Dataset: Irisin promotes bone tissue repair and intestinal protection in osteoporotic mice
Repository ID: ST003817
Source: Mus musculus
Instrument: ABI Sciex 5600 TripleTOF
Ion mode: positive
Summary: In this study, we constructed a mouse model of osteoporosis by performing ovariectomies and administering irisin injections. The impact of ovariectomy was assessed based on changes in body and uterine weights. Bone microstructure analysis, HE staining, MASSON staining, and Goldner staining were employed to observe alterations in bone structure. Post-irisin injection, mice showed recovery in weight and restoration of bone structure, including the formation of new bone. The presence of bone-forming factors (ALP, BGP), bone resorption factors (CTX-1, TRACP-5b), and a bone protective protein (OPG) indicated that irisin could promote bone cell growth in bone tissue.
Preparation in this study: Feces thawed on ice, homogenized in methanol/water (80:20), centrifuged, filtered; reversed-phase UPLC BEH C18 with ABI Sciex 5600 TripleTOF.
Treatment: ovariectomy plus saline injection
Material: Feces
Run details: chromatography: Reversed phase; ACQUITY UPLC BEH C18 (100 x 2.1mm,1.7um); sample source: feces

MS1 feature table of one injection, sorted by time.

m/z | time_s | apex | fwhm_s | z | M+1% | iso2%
384.9264 | 39 | 1.3e6 | 5 | - | - | -
402.9373 | 39 | 1.3e6 | 4 | - | - | -
287.9597 | 39 | 1.3e6 | 6 | - | - | -
138.1027 | 39 | 1.2e6 | 5 | - | - | -
396.9616 | 39 | 1.0e6 | 3 | - | - | -
120.0328 | 39 | 1.0e6 | 6 | - | - | -
98.5364 | 39 | 1.0e6 | 5 | - | - | -
468.9143 | 39 | 1.0e6 | 5 | - | - | -
120.0131 | 39 | 1.0e6 | 5 | - | - | -
153.0606 | 39 | 9.7e5 | 5 | - | - | -
242.9511 | 39 | 9.4e5 | 3 | - | - | -
86.5183 | 39 | 9.3e5 | 7 | - | - | -
104.0308 | 39 | 8.5e5 | 7 | - | - | -
182.9629 | 39 | 5.8e6 | 6 | - | - | -
423.9554 | 39 | 4.5e6 | 5 | - | - | -
398.9067 | 39 | 4.3e6 | 5 | 1 | 39 | 49
84.0814 | 39 | 3.8e6 | 6 | - | - | -
237.1449 | 39 | 3.6e6 | 6 | - | - | -
309.9750 | 39 | 3.5e6 | 7 | - | - | -
284.9260 | 39 | 3.2e6 | 5 | 1 | 26 | 35
424.9565 | 39 | 2.6e6 | 5 | - | - | -
87.5348 | 39 | 2.4e6 | 8 | - | - | -
147.5162 | 39 | 2.3e6 | 7 | - | - | -
240.9537 | 39 | 2.0e6 | 5 | - | - | -
88.9532 | 39 | 2.0e6 | 6 | - | - | -
439.9329 | 39 | 1.9e6 | 4 | 1 | 34 | -
75.0330 | 39 | 1.8e6 | 6 | - | - | -
383.9295 | 39 | 1.8e6 | 5 | - | - | -
184.9603 | 39 | 1.7e6 | 5 | - | - | -
269.0111 | 39 | 1.7e6 | 5 | - | - | -
192.0621 | 39 | 1.5e6 | 6 | - | - | -
308.2185 | 39 | 1.5e6 | 7 | - | - | -
337.9700 | 39 | 1.5e6 | 6 | - | - | -
95.5235 | 39 | 1.4e6 | 8 | - | - | -
414.8838 | 39 | 1.2e6 | 5 | - | - | -
397.9584 | 39 | 1.1e6 | 4 | - | - | -
171.0061 | 39 | 1.1e6 | 7 | - | - | -
237.0213 | 39 | 1.1e6 | 5 | - | - | -
159.0506 | 39 | 1.0e6 | 7 | - | - | -
302.9365 | 39 | 9.9e5 | 5 | - | - | -
132.9985 | 39 | 9.9e5 | 5 | - | - | -
105.0170 | 39 | 9.8e5 | 5 | - | - | -
120.9812 | 39 | 9.8e5 | 7 | - | - | -
107.5416 | 39 | 9.7e5 | 6 | - | - | -
150.0478 | 39 | 9.7e5 | 6 | - | - | -
484.8921 | 39 | 9.3e5 | 3 | - | - | -
131.0763 | 39 | 8.5e5 | 7 | - | - | -
86.0263 | 39 | 8.5e5 | 5 | - | - | -
221.1498 | 40 | 6.6e6 | 5 | 1 | 10 | -
83.0363 | 40 | 5.2e6 | 6 | - | - | -
214.9180 | 40 | 4.8e6 | 6 | - | - | -
156.0770 | 40 | 4.0e6 | 19 | - | - | -
122.5687 | 40 | 3.8e6 | 7 | - | - | -
353.9474 | 40 | 3.5e6 | 6 | 1 | 34 | 28
309.1660 | 40 | 3.3e6 | 6 | - | - | -
234.9615 | 40 | 2.6e6 | 7 | - | - | -
312.9206 | 40 | 2.4e6 | 6 | - | - | -
328.8984 | 40 | 1.8e6 | 5 | - | - | -
330.9316 | 40 | 1.7e6 | 6 | - | - | -
157.1701 | 40 | 1.7e6 | 5 | - | - | -
243.9601 | 40 | 1.5e6 | 6 | - | - | -
325.9526 | 40 | 1.5e6 | 5 | - | - | -
232.9286 | 40 | 1.4e6 | 7 | - | - | -
94.0424 | 40 | 1.3e6 | 7 | - | - | -
442.8789 | 40 | 1.1e6 | 5 | - | - | -
512.8867 | 40 | 1.0e6 | 5 | - | - | -
103.5428 | 40 | 9.9e5 | 8 | - | - | -
133.0975 | 40 | 9.8e5 | 5 | - | - | -
332.1823 | 40 | 8.5e5 | 3 | - | - | -
146.1654 | 41 | 7.2e6 | 6 | - | - | -
255.9449 | 41 | 4.7e6 | 7 | - | - | -
235.1657 | 41 | 2.4e6 | 7 | - | - | -
112.0873 | 41 | 2.3e6 | 6 | - | - | -
168.0771 | 41 | 1.8e6 | 6 | - | - | -
180.0870 | 41 | 1.7e6 | 19 | - | - | -
173.0788 | 41 | 1.6e6 | 5 | - | - | -
129.1388 | 41 | 1.6e6 | 6 | - | - | -
302.1716 | 41 | 1.5e6 | 5 | - | - | -
121.0687 | 41 | 1.4e6 | 6 | - | - | -
369.9251 | 41 | 1.3e6 | 6 | - | - | -
182.0927 | 41 | 1.2e6 | 18 | - | - | -
317.1157 | 41 | 1.0e6 | 7 | - | - | -
185.1152 | 41 | 4.1e6 | 10 | - | - | -
140.0820 | 41 | 2.5e6 | 4 | - | - | -
316.1874 | 41 | 2.4e6 | 3 | - | - | -
268.9610 | 41 | 1.9e6 | 3 | - | - | -
301.1414 | 41 | 1.8e6 | 13 | - | - | -
103.1235 | 41 | 1.4e6 | 7 | - | - | -
156.1499 | 41 | 1.4e6 | 5 | - | - | -
330.2031 | 41 | 1.3e6 | 4 | - | - | -
200.1511 | 41 | 1.3e6 | 3 | - | - | -
346.1979 | 41 | 1.1e6 | 5 | - | - | -
256.1662 | 41 | 8.8e5 | 5 | - | - | -
188.1762 | 42 | 3.7e6 | 5 | - | - | -
152.9475 | 42 | 3.2e6 | 5 | - | - | -
266.9283 | 42 | 2.7e6 | 4 | 1 | 22 | -
318.9381 | 42 | 2.6e6 | 3 | 1 | 26 | 26
250.9505 | 42 | 2.1e6 | 5 | - | - | -
334.9152 | 42 | 2.0e6 | 3 | - | - | -
291.9770 | 42 | 1.8e6 | 4 | - | - | -
